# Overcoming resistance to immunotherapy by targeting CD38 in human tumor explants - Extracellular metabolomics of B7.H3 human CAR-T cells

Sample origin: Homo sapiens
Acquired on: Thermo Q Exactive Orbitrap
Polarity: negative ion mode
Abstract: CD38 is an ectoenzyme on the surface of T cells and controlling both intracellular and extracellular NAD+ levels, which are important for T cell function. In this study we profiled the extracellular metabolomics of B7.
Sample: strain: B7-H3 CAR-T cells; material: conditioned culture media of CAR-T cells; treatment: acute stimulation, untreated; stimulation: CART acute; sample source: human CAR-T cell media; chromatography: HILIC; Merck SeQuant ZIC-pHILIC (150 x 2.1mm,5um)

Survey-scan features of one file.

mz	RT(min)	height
140.976	10.77	1.0e6
132.030	10.77	1.0e6
474.812	10.77	7.7e5
330.879	10.77	7.5e5
86.025	10.77	7.2e5
176.925	10.77	5.8e5
256.910	10.77	4.9e5
296.869	10.77	4.6e5
371.025	10.77	4.1e5
280.909	10.77	3.8e5
194.961	10.77	3.7e5
296.894	10.77	3.1e5
194.976	10.77	3.0e5
495.865	10.77	2.9e5
259.022	10.79	2.9e6
441.079	10.79	1.7e6
314.880	10.79	1.4e6
176.942	10.79	1.2e6
194.953	10.79	1.2e6
394.846	10.79	1.1e6
172.025	10.79	1.1e6
356.999	10.79	1.0e6
337.088	10.79	7.3e5
202.932	10.79	7.0e5
96.976	10.79	4.6e5
360.876	10.79	3.9e5
227.114	10.79	3.9e5
298.857	10.79	3.6e5
195.017	10.79	3.5e5
311.037	10.81	1.8e6
175.025	10.81	1.1e6
103.003	10.81	8.4e5
228.027	10.81	6.4e5
234.913	10.81	6.2e5
252.924	10.81	5.4e5
205.035	10.81	3.2e5
127.003	10.83	7.7e5
142.014	10.83	5.1e5
136.962	10.83	4.3e5
126.019	10.83	3.7e5
610.801	10.85	2.6e6
135.945	10.85	1.1e6
131.046	10.85	8.8e5
274.980	10.85	7.5e5
236.041	10.85	6.9e5
181.071	10.85	3.0e5
333.059	10.87	1.0e6
534.803	10.87	6.3e5
221.060	10.87	5.9e5
133.008	10.87	5.6e5
133.018	10.87	3.5e5
277.032	10.89	3.0e6
125.024	10.89	2.5e6
377.016	10.89	2.5e6
363.001	10.89	1.2e6
318.015	10.89	1.1e6
332.030	10.89	5.6e5
394.031	10.89	5.5e5
230.991	10.89	4.4e5
380.943	10.89	3.9e5
461.044	10.91	2.7e6
282.966	10.91	2.2e6
395.027	10.91	2.1e6
351.037	10.91	2.1e6
333.026	10.91	2.0e6
238.976	10.91	1.3e6
291.083	10.91	1.3e6
279.071	10.91	1.3e6
349.021	10.91	1.3e6
274.025	10.91	1.0e6
215.032	10.91	9.5e5
429.024	10.91	9.1e5
281.970	10.91	7.6e5
206.030	10.91	5.4e5
137.940	10.91	4.9e5
305.032	10.91	4.7e5
350.041	10.91	4.6e5
189.004	10.91	4.5e5
237.980	10.91	4.4e5
216.051	10.91	3.8e5
116.035	10.91	3.8e5
217.029	10.91	3.6e5
348.025	10.91	3.6e5
247.026	10.91	3.5e5
632.782	10.91	3.5e5
532.840	10.91	3.4e5
434.864	10.91	3.1e5
187.024	10.91	3.1e5
102.056	10.91	2.9e5
443.034	10.93	1.1e6
243.062	10.93	1.0e6
200.986	10.93	9.8e5
299.014	10.93	9.1e5
376.020	10.93	6.2e5
159.029	10.93	6.0e5
312.977	10.93	5.4e5
170.046	10.93	5.0e5
320.067	10.93	5.0e5
362.004	10.93	3.0e5
321.026	10.93	2.9e5
321.063	10.95	1.6e6
141.019	10.95	9.4e5
285.018	10.95	7.2e5
205.052	10.95	6.2e5
174.040	10.95	4.3e5
201.037	10.95	4.2e5
236.987	10.95	3.3e5
257.041	10.95	2.9e5
273.072	10.97	2.1e6
196.894	10.97	1.6e6
364.056	10.97	1.5e6
259.056	10.97	1.4e6
140.983	10.97	1.2e6
379.068	10.97	8.6e5
170.993	10.97	8.2e5
193.035	10.97	7.4e5
397.079	10.97	7.2e5
179.062	10.97	5.0e5
316.937	10.97	4.4e5
213.051	10.97	4.0e5
316.954	10.97	3.9e5
336.885	10.97	3.9e5
511.110	10.97	3.7e5
123.008	10.97	3.4e5
279.035	10.97	3.4e5
178.884	10.97	3.4e5
179.066	10.97	3.2e5
177.040	10.97	3.1e5
221.012	10.97	3.1e5
187.072	10.97	3.1e5
441.069	10.97	3.1e5
151.051	10.97	3.1e5
259.045	10.97	3.0e5
407.083	10.97	3.0e5
261.007	10.99	1.9e6
218.030	10.99	1.7e6
278.051	10.99	7.6e5
96.977	10.99	5.8e5
283.029	10.99	3.6e5
293.051	10.99	3.4e5
230.996	10.99	3.3e5
321.046	10.99	3.2e5
387.010	10.99	2.9e5
727.066	10.99	2.9e5
289.032	11.01	1.5e6
142.998	11.01	8.5e5
461.057	11.01	3.9e5
335.073	11.01	3.6e5
124.988	11.01	2.9e5
362.084	11.02	2.7e6
629.089	11.02	1.3e6
185.009	11.02	9.7e5
469.203	11.02	7.7e5
651.071	11.02	5.1e5
257.030	11.02	5.1e5
165.019	11.02	4.5e5
460.060	11.02	3.4e5
307.030	11.02	3.4e5
531.110	11.04	2.3e6
395.063	11.04	1.8e6
319.030	11.04	1.4e6
305.062	11.04	9.3e5
201.004	11.04	5.4e5
394.067	11.04	4.6e5
247.045	11.04	4.6e5
749.050	11.04	3.7e5
351.104	11.04	3.5e5
186.004	11.04	3.5e5
380.063	11.04	3.0e5
131.082	11.06	2.5e6
245.030	11.06	1.2e6
149.009	11.06	8.1e5
455.115	11.06	6.9e5
553.092	11.06	5.0e5
275.040	11.06	4.6e5
146.993	11.06	4.4e5
867.278	11.06	3.9e5
335.136	11.06	3.1e5
249.061	11.06	2.9e5
477.068	11.08	1.4e6
217.035	11.08	7.8e5
769.302	11.08	4.0e5
424.041	11.08	3.5e5
425.038	11.10	1.6e6
267.107	11.10	7.7e5
135.024	11.10	7.5e5
406.031	11.10	7.0e5
317.146	11.10	5.2e5
439.130	11.10	4.7e5
371.134	11.10	4.0e5
476.072	11.10	3.5e5
183.029	11.10	3.4e5
381.048	11.10	3.4e5
407.027	11.12	3.0e6
392.015	11.12	1.1e6
671.322	11.12	6.1e5
135.022	11.12	3.8e5
88.988	11.14	8.4e5
663.138	11.14	3.9e5
641.157	11.16	1.0e6
